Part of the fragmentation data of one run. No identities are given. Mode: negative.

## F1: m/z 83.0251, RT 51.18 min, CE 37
peak_mz | int
--- | ---
71.083 | 10
71.088 | 5
83.025 | 100

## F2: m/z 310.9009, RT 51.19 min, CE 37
peak_mz | int
--- | ---
126.905 | 100
304.061 | 16
305.328 | 15

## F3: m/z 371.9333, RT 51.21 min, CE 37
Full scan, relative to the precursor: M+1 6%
peak_mz | int
--- | ---
126.905 | 100

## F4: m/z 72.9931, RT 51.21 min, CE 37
peak_mz | int
--- | ---
72.357 | 100
72.993 | 87

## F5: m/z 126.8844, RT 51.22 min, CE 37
peak_mz | int
--- | ---
126.905 | 100
127.050 | 1

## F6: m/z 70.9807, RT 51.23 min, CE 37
peak_mz | int
--- | ---
63.164 | 100
67.014 | 100

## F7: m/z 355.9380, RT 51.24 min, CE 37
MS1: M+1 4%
peak_mz | int
--- | ---
66.156 | 1
71.813 | 4
97.389 | 1
126.905 | 100
315.017 | 1

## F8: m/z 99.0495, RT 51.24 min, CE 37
peak_mz | int
--- | ---
82.954 | 100

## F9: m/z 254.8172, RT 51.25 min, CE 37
peak_mz | int
--- | ---
71.210 | 2
126.905 | 100
254.817 | 12

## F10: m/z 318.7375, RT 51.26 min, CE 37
peak_mz | int
--- | ---
50.022 | 4
59.027 | 3
71.105 | 8
126.905 | 25
203.144 | 4
289.346 | 4
318.738 | 100

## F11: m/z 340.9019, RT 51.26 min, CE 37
peak_mz | int
--- | ---
58.444 | 3
70.151 | 4
126.905 | 100
142.393 | 5

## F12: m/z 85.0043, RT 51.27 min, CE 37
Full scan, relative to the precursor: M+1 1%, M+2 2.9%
peak_mz | int
--- | ---
53.344 | 1
53.509 | 1
57.993 | 8
59.711 | 1
72.354 | 2
85.004 | 100

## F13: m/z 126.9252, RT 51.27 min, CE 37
peak_mz | int
--- | ---
126.905 | 100
127.049 | 1

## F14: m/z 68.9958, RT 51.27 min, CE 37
peak_mz | int
--- | ---
51.229 | 41
57.032 | 48
59.952 | 48
65.598 | 41
68.996 | 100

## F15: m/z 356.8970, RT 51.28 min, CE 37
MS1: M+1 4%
peak_mz | int
--- | ---
126.905 | 100
254.818 | 1

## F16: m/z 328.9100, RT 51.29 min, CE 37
peak_mz | int
--- | ---
52.013 | 1
95.148 | 1
98.949 | 7
101.771 | 1
126.905 | 100
184.769 | 1

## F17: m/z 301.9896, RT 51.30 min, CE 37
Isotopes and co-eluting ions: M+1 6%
peak_mz | int
--- | ---
100.946 | 4
102.056 | 4
126.905 | 100

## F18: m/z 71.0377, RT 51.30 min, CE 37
peak_mz | int
--- | ---
50.543 | 98
56.875 | 100
64.941 | 93

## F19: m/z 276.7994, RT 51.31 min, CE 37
peak_mz | int
--- | ---
126.905 | 100
276.799 | 82

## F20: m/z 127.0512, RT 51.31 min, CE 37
peak_mz | int
--- | ---
126.905 | 100
127.049 | 1

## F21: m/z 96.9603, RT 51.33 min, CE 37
peak_mz | int
--- | ---
78.959 | 9
80.035 | 8
87.081 | 7
96.960 | 100

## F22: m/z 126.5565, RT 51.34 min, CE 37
peak_mz | int
--- | ---
126.905 | 100

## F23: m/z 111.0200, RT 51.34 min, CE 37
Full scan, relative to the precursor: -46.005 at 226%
peak_mz | int
--- | ---
51.491 | 38
56.068 | 40
57.646 | 39
71.231 | 77
71.235 | 100
85.429 | 41
87.260 | 39
96.045 | 39
97.388 | 44
111.020 | 47

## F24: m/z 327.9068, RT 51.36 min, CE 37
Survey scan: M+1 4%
peak_mz | int
--- | ---
70.797 | 1
126.905 | 100
254.818 | 1

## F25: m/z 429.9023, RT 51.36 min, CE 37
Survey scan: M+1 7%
peak_mz | int
--- | ---
64.371 | 2
65.743 | 3
70.987 | 16
97.388 | 4
126.905 | 100

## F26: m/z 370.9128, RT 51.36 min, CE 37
peak_mz | int
--- | ---
126.905 | 100

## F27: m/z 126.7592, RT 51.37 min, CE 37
peak_mz | int
--- | ---
126.905 | 100

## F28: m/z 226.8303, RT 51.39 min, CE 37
peak_mz | int
--- | ---
71.308 | 5
99.926 | 67
226.831 | 100

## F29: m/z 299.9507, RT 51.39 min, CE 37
peak_mz | int
--- | ---
72.941 | 2
98.949 | 43
126.905 | 100
189.816 | 2
189.914 | 2
192.880 | 2
254.817 | 3

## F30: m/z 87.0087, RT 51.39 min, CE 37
peak_mz | int
--- | ---
54.589 | 100
62.433 | 91

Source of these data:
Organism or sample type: Mus musculus
MS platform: Thermo Q Exactive Plus Orbitrap
Study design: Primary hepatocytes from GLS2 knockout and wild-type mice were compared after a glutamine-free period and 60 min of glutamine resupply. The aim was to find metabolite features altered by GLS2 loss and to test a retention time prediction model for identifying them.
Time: 60 min after glutamine
Treatment: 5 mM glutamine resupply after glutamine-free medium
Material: primary hepatocytes
Genotype: GLS2 knockout
This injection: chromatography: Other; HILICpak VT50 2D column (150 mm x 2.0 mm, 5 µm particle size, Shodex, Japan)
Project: GLS2KO vs WT mouse hepatocytes
Accession: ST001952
